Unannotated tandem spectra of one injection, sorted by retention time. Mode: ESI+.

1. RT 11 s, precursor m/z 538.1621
ion at 147.0739, 42; ion at 149.0679, 45; ion at 207.0449, 33; ion at 281.0678, 100; ion at 282.0717, 69; ion at 283.0606, 93; ion at 328.9749, 50; ion at 417.0598, 42; ion at 505.1407, 83; ion at 521.1555, 42

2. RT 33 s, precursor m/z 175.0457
ion at 66.9708, 5; ion at 68.9836, 100; ion at 84.9610, 16; ion at 85.0146, 11; ion at 86.9936, 60; ion at 101.0112, 24

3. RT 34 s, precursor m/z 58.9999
ion at 40.9898, 24; ion at 41.0423, 2; ion at 41.0496, 5; ion at 42.0094, 7; ion at 42.0337, 10; ion at 43.0202, 100; ion at 44.0279, 4; ion at 49.9879, 26; ion at 53.0065, 8

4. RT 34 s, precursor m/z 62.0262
ion at 40.0227, 4; ion at 40.9916, 20; ion at 41.9920, 3; ion at 42.0361, 18; ion at 46.5104, 3; ion at 46.5149, 1; ion at 49.9906, 100; ion at 50.9896, 7

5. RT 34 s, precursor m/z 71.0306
ion at 40.0222, 3; ion at 40.9902, 35; ion at 41.5138, 4; ion at 41.9906, 2; ion at 42.0368, 35; ion at 46.5143, 9; ion at 49.9908, 100; ion at 50.9918, 13; ion at 55.5152, 3; ion at 60.5123, 13

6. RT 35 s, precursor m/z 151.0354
ion at 66.0202, 23; ion at 68.9830, 100; ion at 86.9915, 14; ion at 96.9887, 4; ion at 110.0078, 30; ion at 114.9874, 17

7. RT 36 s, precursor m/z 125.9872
ion at 40.9721, 35; ion at 55.9569, 1; ion at 56.9666, 2; ion at 71.9509, 32; ion at 84.9587, 100

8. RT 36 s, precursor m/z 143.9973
ion at 40.9732, 12; ion at 56.9669, 2; ion at 71.9526, 11; ion at 84.9603, 100

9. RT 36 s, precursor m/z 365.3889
ion at 84.9630, 18; ion at 140.9168, 38; ion at 158.9245, 6; ion at 170.9277, 28; ion at 186.9256, 6; ion at 214.9185, 100; ion at 215.9251, 10; ion at 344.8820, 11; ion at 344.9043, 2

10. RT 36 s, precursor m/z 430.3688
ion at 84.9580, 18; ion at 140.9166, 31; ion at 170.9266, 14; ion at 198.9387, 7; ion at 214.9153, 91; ion at 216.9228, 7; ion at 218.8973, 4; ion at 256.9680, 10; ion at 344.8796, 100

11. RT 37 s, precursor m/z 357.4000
ion at 84.9595, 44; ion at 96.9273, 4; ion at 140.9165, 66; ion at 170.9268, 44; ion at 198.9339, 5; ion at 214.9157, 100; ion at 214.9252, 16

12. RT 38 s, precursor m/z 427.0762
ion at 98.9746, 58; ion at 158.9960, 52; ion at 170.9957, 33; ion at 182.9943, 85; ion at 201.0056, 40; ion at 243.0172, 87; ion at 261.0279, 100; ion at 321.0496, 31; ion at 381.0697, 58; ion at 427.0743, 80

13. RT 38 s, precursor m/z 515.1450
ion at 85.0291, 26; ion at 158.9931, 21; ion at 182.0393, 21; ion at 263.0630, 25; ion at 272.0594, 20; ion at 353.0962, 62; ion at 363.0588, 22; ion at 423.0799, 42; ion at 434.1130, 39; ion at 515.1375, 100

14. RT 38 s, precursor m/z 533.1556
ion at 182.0341, 12; ion at 191.0376, 19; ion at 219.0164, 7; ion at 243.0165, 10; ion at 261.0295, 12; ion at 272.0631, 24; ion at 281.0703, 37; ion at 321.0505, 7; ion at 362.0967, 100; ion at 381.0667, 18

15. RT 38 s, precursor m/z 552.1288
ion at 180.0000, 54; ion at 201.0073, 29; ion at 210.0101, 34; ion at 231.0174, 25; ion at 240.0221, 42; ion at 270.0319, 39; ion at 291.0359, 51; ion at 321.0486, 28; ion at 381.0694, 68; ion at 552.1266, 100

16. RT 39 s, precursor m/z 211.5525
ion at 56.9661, 10; ion at 68.9653, 13; ion at 71.9526, 8; ion at 73.0299, 9; ion at 85.0277, 12; ion at 97.0273, 10; ion at 98.9744, 100; ion at 110.9756, 24; ion at 158.9964, 20; ion at 170.9963, 9

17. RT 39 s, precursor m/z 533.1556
ion at 158.9959, 9; ion at 182.0335, 13; ion at 191.0373, 15; ion at 219.0175, 9; ion at 261.0269, 15; ion at 272.0638, 22; ion at 281.0713, 37; ion at 362.0960, 100; ion at 381.0685, 26; ion at 441.0870, 9

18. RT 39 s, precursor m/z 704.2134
ion at 191.0385, 6; ion at 200.0461, 5; ion at 272.0640, 15; ion at 281.0685, 32; ion at 362.0963, 100; ion at 381.0732, 9; ion at 441.0874, 8; ion at 533.1542, 49; ion at 533.6566, 13; ion at 704.2072, 5

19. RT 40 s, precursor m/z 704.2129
ion at 182.0352, 3; ion at 191.0394, 6; ion at 200.0445, 4; ion at 272.0667, 10; ion at 281.0698, 24; ion at 362.0968, 100; ion at 381.0710, 7; ion at 441.1000, 5; ion at 533.1517, 42; ion at 533.6575, 13

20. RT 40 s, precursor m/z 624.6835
ion at 104.1064, 21; ion at 184.0631, 25; ion at 202.0369, 14; ion at 282.0308, 100; ion at 283.0691, 63; ion at 363.0919, 18; ion at 381.0738, 15; ion at 444.0651, 19; ion at 445.0490, 24; ion at 454.1279, 43

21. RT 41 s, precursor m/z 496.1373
ion at 182.9949, 19; ion at 201.0042, 23; ion at 243.0195, 30; ion at 261.0301, 23; ion at 272.0674, 28; ion at 281.0732, 36; ion at 362.0979, 100; ion at 381.0707, 68; ion at 487.0916, 60; ion at 487.1265, 25

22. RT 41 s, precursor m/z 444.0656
ion at 98.9750, 49; ion at 158.9962, 51; ion at 170.9971, 19; ion at 182.9956, 49; ion at 201.0076, 22; ion at 243.0187, 54; ion at 261.0282, 70; ion at 282.0106, 24; ion at 381.0698, 24; ion at 444.0607, 100

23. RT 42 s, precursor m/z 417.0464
ion at 98.9755, 60; ion at 142.9997, 24; ion at 158.9967, 48; ion at 170.9969, 40; ion at 182.9971, 51; ion at 201.0063, 47; ion at 243.0174, 100; ion at 261.0271, 88; ion at 381.0720, 77; ion at 417.0515, 33

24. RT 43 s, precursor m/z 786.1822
ion at 201.0070, 3; ion at 243.0150, 4; ion at 261.0287, 7; ion at 282.0103, 5; ion at 381.0705, 9; ion at 381.0874, 3; ion at 441.0965, 5; ion at 444.0629, 100; ion at 723.1871, 12; ion at 786.1745, 35

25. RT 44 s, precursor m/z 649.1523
ion at 145.0493, 19; ion at 243.0218, 24; ion at 261.0348, 17; ion at 277.0194, 43; ion at 307.0392, 100; ion at 325.1178, 47; ion at 337.0391, 52; ion at 487.1057, 23; ion at 619.1214, 65; ion at 619.1646, 19

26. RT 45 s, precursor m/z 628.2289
ion at 85.0285, 13; ion at 124.0576, 2; ion at 138.0530, 10; ion at 145.0491, 57; ion at 163.0589, 100; ion at 180.0816, 13; ion at 269.0885, 3; ion at 286.1111, 36; ion at 325.1126, 63; ion at 360.1522, 88

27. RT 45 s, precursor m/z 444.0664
ion at 98.9753, 17; ion at 158.9969, 30; ion at 182.9971, 18; ion at 201.0065, 14; ion at 243.0158, 33; ion at 261.0278, 50; ion at 282.0124, 27; ion at 321.0539, 17; ion at 381.0575, 18; ion at 444.0612, 100

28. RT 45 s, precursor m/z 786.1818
ion at 158.9955, 5; ion at 171.0008, 3; ion at 243.0185, 3; ion at 261.0272, 7; ion at 365.1105, 4; ion at 381.0707, 10; ion at 441.0878, 4; ion at 444.0629, 100; ion at 723.1669, 7; ion at 723.1970, 7

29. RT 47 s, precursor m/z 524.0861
ion at 163.0588, 8; ion at 164.0645, 6; ion at 182.0823, 8; ion at 243.0059, 7; ion at 243.0200, 16; ion at 261.0190, 10; ion at 261.0373, 5; ion at 282.0189, 15; ion at 353.0803, 6; ion at 444.0644, 100

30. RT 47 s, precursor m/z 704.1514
ion at 145.0474, 23; ion at 163.0623, 48; ion at 191.0443, 16; ion at 325.1104, 11; ion at 326.1095, 37; ion at 327.1166, 37; ion at 360.1485, 22; ion at 361.1413, 42; ion at 362.0959, 56; ion at 362.1536, 100

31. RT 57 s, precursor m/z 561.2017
ion at 98.9760, 5; ion at 99.0449, 11; ion at 109.0291, 9; ion at 219.0865, 28; ion at 419.0885, 22; ion at 471.0884, 24; ion at 495.0792, 6; ion at 495.1039, 70; ion at 525.1091, 100

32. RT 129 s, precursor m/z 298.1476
ion at 61.0144, 7; ion at 69.0372, 6; ion at 119.0371, 9; ion at 122.0359, 5; ion at 136.0625, 100; ion at 152.0536, 9; ion at 164.0510, 19; ion at 194.0654, 9; ion at 266.0894, 15; ion at 280.1442, 8

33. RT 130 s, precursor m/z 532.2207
ion at 71.0497, 37; ion at 109.0275, 26; ion at 113.0576, 24; ion at 127.0393, 19; ion at 159.0663, 18; ion at 197.0756, 16; ion at 215.0885, 18; ion at 229.1084, 10; ion at 247.1165, 100; ion at 247.1369, 11

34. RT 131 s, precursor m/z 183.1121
ion at 41.0447, 6; ion at 43.0239, 3; ion at 56.0513, 10; ion at 56.9665, 3; ion at 68.0495, 15; ion at 80.0488, 4; ion at 82.0579, 25; ion at 97.0782, 100; ion at 97.9661, 5; ion at 98.0605, 50

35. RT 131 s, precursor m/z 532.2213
ion at 71.0509, 12; ion at 109.0308, 10; ion at 127.0364, 13; ion at 141.0523, 3; ion at 159.0636, 20; ion at 167.0767, 6; ion at 197.0766, 6; ion at 229.1040, 3; ion at 247.1210, 100

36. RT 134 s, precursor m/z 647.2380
ion at 97.0263, 2; ion at 123.0062, 8; ion at 182.0431, 64; ion at 200.0524, 16; ion at 241.0860, 4; ion at 259.1021, 22; ion at 270.1012, 19; ion at 301.1023, 100; ion at 329.1304, 72

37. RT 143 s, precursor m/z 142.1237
ion at 41.0424, 3; ion at 44.0167, 16; ion at 55.0552, 5; ion at 55.9354, 11; ion at 55.9414, 11; ion at 56.9436, 100; ion at 72.9384, 28; ion at 97.9698, 61; ion at 100.9317, 50

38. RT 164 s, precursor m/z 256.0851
ion at 84.9599, 23; ion at 97.9940, 18; ion at 137.0278, 19; ion at 140.9185, 15; ion at 152.0406, 12; ion at 180.0774, 10; ion at 191.0461, 10; ion at 208.0661, 10; ion at 210.0785, 100; ion at 256.0866, 15

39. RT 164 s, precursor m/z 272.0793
ion at 70.9544, 4; ion at 79.9819, 2; ion at 112.9908, 7; ion at 123.0123, 2; ion at 180.0712, 15; ion at 208.0661, 51; ion at 226.0754, 100

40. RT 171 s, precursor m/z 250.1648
ion at 46.0681, 100; ion at 84.9594, 15; ion at 95.0859, 39; ion at 97.0610, 5; ion at 101.0581, 11; ion at 101.9482, 5; ion at 117.0725, 12; ion at 117.9340, 9; ion at 149.0063, 13; ion at 215.1262, 8

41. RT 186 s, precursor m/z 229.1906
ion at 46.0687, 100; ion at 55.0534, 4; ion at 56.9695, 27; ion at 71.9538, 10; ion at 81.0688, 11; ion at 84.9575, 11; ion at 97.9921, 24; ion at 134.1073, 28; ion at 167.1079, 16

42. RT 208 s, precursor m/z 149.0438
ion at 45.0191, 10; ion at 65.0406, 50; ion at 73.0485, 27; ion at 75.0271, 33; ion at 93.0342, 34; ion at 102.9677, 8; ion at 115.0024, 47; ion at 121.0291, 35; ion at 133.0137, 100; ion at 149.0435, 8

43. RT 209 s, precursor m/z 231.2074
ion at 46.0682, 100; ion at 67.0564, 13; ion at 81.0684, 9; ion at 84.9595, 33; ion at 93.0701, 8; ion at 101.9546, 5; ion at 113.9650, 12; ion at 133.1060, 9; ion at 169.1112, 18; ion at 169.1268, 18

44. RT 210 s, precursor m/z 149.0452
ion at 45.0183, 13; ion at 46.9976, 10; ion at 61.0121, 9; ion at 65.0409, 38; ion at 73.0479, 30; ion at 75.0274, 30; ion at 93.0331, 9; ion at 115.0019, 64; ion at 121.0298, 17; ion at 133.0135, 100

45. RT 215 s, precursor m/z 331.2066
ion at 98.9838, 19; ion at 156.8867, 5; ion at 183.0453, 5; ion at 215.0742, 16; ion at 230.8802, 6; ion at 247.0974, 17; ion at 285.0735, 10; ion at 285.0834, 6; ion at 289.1116, 8; ion at 331.2087, 100

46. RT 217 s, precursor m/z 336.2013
ion at 46.0683, 100; ion at 69.0359, 5; ion at 101.0629, 4; ion at 119.0754, 4; ion at 155.0724, 3; ion at 336.2027, 12

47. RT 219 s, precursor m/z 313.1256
ion at 77.0396, 10; ion at 91.0536, 11; ion at 117.0350, 26; ion at 145.0287, 100; ion at 149.0278, 15; ion at 177.0542, 11; ion at 177.0621, 26; ion at 209.0817, 46; ion at 213.0760, 41; ion at 313.1231, 84

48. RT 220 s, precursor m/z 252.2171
ion at 45.0370, 4; ion at 46.0407, 36; ion at 46.0684, 100; ion at 83.0880, 4; ion at 89.0597, 10; ion at 101.0638, 11; ion at 196.0628, 6

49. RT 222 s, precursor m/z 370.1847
ion at 73.0476, 5; ion at 80.0494, 100; ion at 87.0447, 5

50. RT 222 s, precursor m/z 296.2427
ion at 45.0358, 15; ion at 46.0686, 100; ion at 57.0724, 5; ion at 89.0614, 19; ion at 101.0969, 10; ion at 145.1225, 2; ion at 149.0257, 20; ion at 195.1217, 6; ion at 251.1848, 35

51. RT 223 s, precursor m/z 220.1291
ion at 55.9370, 22; ion at 56.9446, 23; ion at 72.9381, 23; ion at 100.9320, 76; ion at 100.9673, 14; ion at 117.9352, 73; ion at 118.9434, 64; ion at 144.9574, 22; ion at 160.9877, 29; ion at 220.1287, 100

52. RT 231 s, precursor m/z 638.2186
ion at 107.0499, 5; ion at 163.0390, 26; ion at 245.0830, 12; ion at 279.1006, 9; ion at 380.1210, 15; ion at 381.1396, 62; ion at 573.1724, 18; ion at 603.1929, 25; ion at 603.2088, 9; ion at 638.2151, 100

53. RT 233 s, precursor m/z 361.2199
ion at 255.1229, 100; ion at 262.1074, 38

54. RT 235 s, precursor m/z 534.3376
ion at 110.0713, 18; ion at 171.1478, 10; ion at 199.1357, 10; ion at 209.1355, 9; ion at 237.1353, 14; ion at 263.1854, 11; ion at 265.1299, 8; ion at 407.2810, 21; ion at 506.3391, 19; ion at 534.3345, 100

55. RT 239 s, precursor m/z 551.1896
ion at 133.0644, 23; ion at 223.0569, 27; ion at 234.0580, 15; ion at 237.1076, 20; ion at 310.0852, 38; ion at 311.0966, 20; ion at 325.1078, 73; ion at 337.1059, 42; ion at 355.1157, 33; ion at 551.1904, 100

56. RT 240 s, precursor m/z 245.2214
ion at 46.0680, 33; ion at 72.9383, 86; ion at 84.9589, 8; ion at 102.9487, 10; ion at 113.9638, 100; ion at 116.9633, 14; ion at 128.9497, 20; ion at 147.1159, 11; ion at 155.0029, 9; ion at 185.9487, 8

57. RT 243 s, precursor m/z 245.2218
ion at 46.0683, 43; ion at 72.9383, 53; ion at 85.0630, 9; ion at 95.0831, 11; ion at 113.9630, 100; ion at 116.9613, 16; ion at 128.9520, 9; ion at 145.9729, 16; ion at 147.1159, 10; ion at 185.9454, 19

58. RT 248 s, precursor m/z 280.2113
ion at 46.0674, 34; ion at 57.0713, 7; ion at 121.0286, 5; ion at 122.0304, 13; ion at 149.0225, 94; ion at 150.0256, 100

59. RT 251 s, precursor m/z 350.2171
ion at 46.0677, 100; ion at 72.0813, 4; ion at 77.0384, 12; ion at 80.0490, 3; ion at 81.0708, 3; ion at 84.9575, 26; ion at 91.0518, 14; ion at 98.9867, 3; ion at 111.0774, 3; ion at 115.0762, 6

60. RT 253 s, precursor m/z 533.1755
ion at 137.0594, 12; ion at 177.0559, 33; ion at 179.0583, 11; ion at 229.1386, 9; ion at 292.0727, 7; ion at 307.1000, 100; ion at 337.1010, 11; ion at 339.1320, 11; ion at 355.1651, 15; ion at 487.1828, 14

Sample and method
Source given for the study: unidentified soil organisms
Instrument: TripleTOF 5600
Study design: Untargeted metabolomics of soil samples was used to study how soil metabolites change under different nitrogen deposition conditions.
Run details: method: positive mode, TripleTOF 5600; material: soil
Dataset: Nitrogen deposition soil samples
Keywords: untargeted soil metabolomics
